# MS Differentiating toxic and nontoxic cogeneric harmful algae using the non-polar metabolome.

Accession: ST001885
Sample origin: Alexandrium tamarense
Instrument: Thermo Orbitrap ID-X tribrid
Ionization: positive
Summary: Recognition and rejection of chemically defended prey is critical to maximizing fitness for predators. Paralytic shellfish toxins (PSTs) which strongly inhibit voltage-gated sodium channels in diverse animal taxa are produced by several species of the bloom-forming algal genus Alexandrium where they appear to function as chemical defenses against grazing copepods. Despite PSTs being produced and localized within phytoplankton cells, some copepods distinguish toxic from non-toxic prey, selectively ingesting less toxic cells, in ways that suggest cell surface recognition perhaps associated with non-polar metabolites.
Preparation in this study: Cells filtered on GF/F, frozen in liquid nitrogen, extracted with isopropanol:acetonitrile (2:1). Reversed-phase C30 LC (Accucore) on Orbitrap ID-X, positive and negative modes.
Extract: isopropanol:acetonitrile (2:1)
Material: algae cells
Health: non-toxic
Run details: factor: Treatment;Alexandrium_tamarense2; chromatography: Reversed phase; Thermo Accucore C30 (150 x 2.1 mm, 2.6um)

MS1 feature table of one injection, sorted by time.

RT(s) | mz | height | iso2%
80 | 405.261 | 9.2e5 | -
81 | 283.227 | 4.7e6 | -
81 | 328.285 | 3.8e6 | -
81 | 456.332 | 2.4e6 | -
81 | 265.216 | 2.4e6 | -
81 | 514.374 | 2.3e6 | -
81 | 530.369 | 1.9e6 | -
81 | 556.384 | 1.9e6 | -
81 | 542.369 | 1.8e6 | -
81 | 474.342 | 1.7e6 | -
81 | 454.353 | 1.6e6 | -
81 | 488.358 | 1.5e6 | -
81 | 602.390 | 1.3e6 | -
81 | 616.405 | 1.3e6 | -
81 | 346.310 | 1.1e6 | -
81 | 510.342 | 1.0e6 | -
81 | 598.395 | 1.0e6 | -
81 | 501.362 | 8.6e5 | -
81 | 688.427 | 7.3e5 | -
81 | 427.305 | 7.3e5 | -
81 | 572.379 | 1.7e6 | -
81 | 584.379 | 1.0e6 | -
81 | 354.285 | 9.2e5 | -
81 | 496.363 | 8.3e5 | -
82 | 363.289 | 7.1e5 | -
83 | 600.411 | 1.4e6 | -
83 | 409.295 | 9.3e5 | -
83 | 384.347 | 3.2e6 | -
83 | 482.348 | 8.1e5 | -
83 | 319.224 | 7.0e5 | -
84 | 233.111 | 1.1e6 | -
84 | 384.311 | 3.7e6 | -
84 | 444.368 | 2.7e6 | -
84 | 398.363 | 2.1e6 | -
84 | 492.353 | 1.4e6 | -
85 | 401.269 | 1.5e6 | -
85 | 297.326 | 1.3e6 | -
85 | 416.337 | 2.1e6 | -
85 | 586.395 | 1.6e6 | -
85 | 452.301 | 1.5e6 | -
85 | 359.299 | 1.0e6 | -
85 | 458.288 | 7.7e5 | -
86 | 277.216 | 3.0e6 | -
86 | 309.242 | 1.9e6 | -
86 | 440.337 | 1.4e6 | -
86 | 528.317 | 1.2e6 | -
86 | 462.321 | 9.3e5 | -
86 | 554.369 | 8.1e5 | -
86 | 371.279 | 6.8e5 | -
87 | 462.342 | 4.0e6 | -
87 | 399.253 | 1.9e6 | -
87 | 474.379 | 9.5e5 | -
87 | 327.253 | 2.5e6 | -
87 | 506.369 | 1.1e6 | -
87 | 445.335 | 8.8e5 | -
88 | 518.369 | 9.1e5 | -
88 | 485.367 | 8.1e5 | -
88 | 441.321 | 8.0e5 | -
88 | 630.442 | 7.7e5 | -
88 | 472.363 | 3.1e6 | -
88 | 458.348 | 3.1e6 | -
88 | 486.379 | 2.7e6 | -
88 | 530.332 | 2.0e6 | -
88 | 542.390 | 1.5e6 | -
88 | 526.374 | 1.3e6 | -
88 | 397.295 | 1.3e6 | -
88 | 540.389 | 1.3e6 | -
88 | 586.416 | 1.2e6 | -
88 | 532.384 | 9.0e5 | -
88 | 672.432 | 8.5e5 | -
88 | 510.379 | 7.8e5 | -
89 | 444.332 | 3.1e6 | -
89 | 544.384 | 1.8e6 | -
89 | 458.384 | 1.5e6 | -
89 | 365.269 | 1.3e6 | -
89 | 498.364 | 1.1e6 | -
89 | 454.337 | 7.4e5 | -
89 | 568.384 | 6.7e5 | -
90 | 484.363 | 2.5e6 | -
90 | 558.400 | 1.7e6 | -
90 | 307.190 | 1.2e6 | -
90 | 656.437 | 8.7e5 | -
90 | 410.311 | 7.1e5 | -
90 | 384.274 | 1.4e6 | -
90 | 642.421 | 9.2e5 | -
90 | 484.254 | 7.5e5 | -
91 | 536.358 | 2.9e6 | -
91 | 570.400 | 1.4e6 | -
91 | 630.421 | 1.1e6 | -
91 | 686.447 | 8.4e5 | -
91 | 377.305 | 6.8e5 | -
92 | 502.337 | 3.4e6 | -
92 | 500.358 | 2.4e6 | -
92 | 332.331 | 2.2e6 | -
92 | 512.394 | 2.1e6 | -
92 | 384.347 | 1.8e6 | -
92 | 398.363 | 1.5e6 | -
92 | 479.261 | 1.4e6 | -
92 | 473.367 | 1.0e6 | -
92 | 515.377 | 8.7e5 | -
92 | 279.232 | 3.4e6 | -
92 | 470.348 | 2.5e6 | -
92 | 163.075 | 1.2e6 | -
92 | 343.154 | 8.2e5 | -
92 | 646.416 | 7.7e5 | -
92 | 456.405 | 7.3e5 | -
92 | 582.400 | 6.8e5 | -
93 | 442.389 | 2.1e6 | -
93 | 512.358 | 1.9e6 | -
93 | 428.373 | 1.6e6 | -
93 | 388.212 | 1.3e6 | -
93 | 358.295 | 4.2e6 | -
93 | 498.379 | 2.1e6 | -
93 | 377.266 | 1.5e6 | -
93 | 303.196 | 1.4e6 | -
93 | 354.277 | 1.1e6 | -
94 | 386.326 | 4.1e6 | -
94 | 433.292 | 6.7e5 | -
95 | 374.342 | 8.5e5 | -
95 | 353.269 | 4.1e6 | -
95 | 426.358 | 3.4e6 | -
95 | 367.284 | 3.2e6 | -
95 | 440.373 | 3.1e6 | -
95 | 454.389 | 2.9e6 | -
95 | 412.342 | 2.8e6 | -
95 | 468.405 | 2.3e6 | -
95 | 614.426 | 1.1e6 | -
95 | 482.420 | 9.6e5 | -
95 | 379.284 | 7.9e5 | -
95 | 309.279 | 7.7e5 | -
95 | 460.363 | 7.4e5 | -
95 | 382.303 | 6.6e5 | -
96 | 456.368 | 3.4e6 | -
96 | 484.400 | 1.6e6 | -
96 | 388.306 | 1.5e6 | -
96 | 430.353 | 1.3e6 | -
96 | 554.405 | 9.6e5 | -
96 | 644.437 | 9.6e5 | -
97 | 411.310 | 1.5e6 | -
97 | 385.295 | 1.3e6 | -
97 | 291.232 | 2.5e6 | -
97 | 528.389 | 2.2e6 | -
97 | 468.368 | 1.6e6 | -
97 | 316.321 | 1.6e6 | -
97 | 413.345 | 7.5e5 | -
98 | 369.300 | 1.7e6 | -
99 | 356.316 | 3.3e6 | -
99 | 363.214 | 2.9e6 | -
99 | 295.190 | 2.0e6 | -
99 | 249.185 | 1.7e6 | -
99 | 423.310 | 1.0e6 | -
99 | 385.270 | 8.4e5 | -
99 | 500.371 | 4.6e6 | -
99 | 311.258 | 4.3e6 | -
99 | 444.308 | 3.8e6 | -
99 | 440.268 | 1.7e6 | -
99 | 293.248 | 1.2e6 | -
100 | 361.222 | 2.0e6 | -
100 | 406.280 | 1.9e6 | -
100 | 421.233 | 1.6e6 | -
100 | 388.342 | 8.4e5 | -
100 | 476.358 | 2.6e6 | -
100 | 383.204 | 1.1e6 | -
101 | 279.159 | 5.0e6 | -
101 | 301.141 | 1.1e6 | -
101 | 205.086 | 1.6e6 | -
101 | 305.211 | 1.5e6 | -
101 | 704.516 | 9.0e5 | -
102 | 660.489 | 1.7e6 | -
103 | 616.463 | 2.9e6 | -
103 | 425.326 | 2.6e6 | -
103 | 584.356 | 1.6e6 | -
104 | 337.274 | 4.0e6 | -
104 | 489.340 | 2.0e6 | -
104 | 533.366 | 1.2e6 | -
104 | 382.332 | 6.7e5 | -
104 | 277.180 | 1.1e6 | -
105 | 445.314 | 4.8e6 | 14
105 | 470.384 | 3.6e6 | -
105 | 468.389 | 2.9e6 | -
105 | 354.264 | 1.6e6 | -
105 | 423.332 | 1.5e6 | -
105 | 512.416 | 6.7e5 | -
105 | 422.384 | 9.3e5 | -
105 | 466.410 | 6.7e5 | -
106 | 357.261 | 4.9e6 | -
106 | 308.280 | 3.9e6 | -
106 | 336.311 | 3.4e6 | -
106 | 520.384 | 1.5e6 | -
106 | 313.235 | 1.3e6 | -
107 | 586.431 | 1.8e6 | -
108 | 556.421 | 2.0e6 | -
108 | 598.431 | 1.4e6 | -
108 | 473.367 | 9.0e5 | -
108 | 440.410 | 3.7e6 | -
108 | 386.326 | 3.1e6 | -
108 | 341.269 | 2.7e6 | -
108 | 321.279 | 2.7e6 | -
108 | 383.316 | 2.6e6 | -
108 | 486.415 | 2.5e6 | -
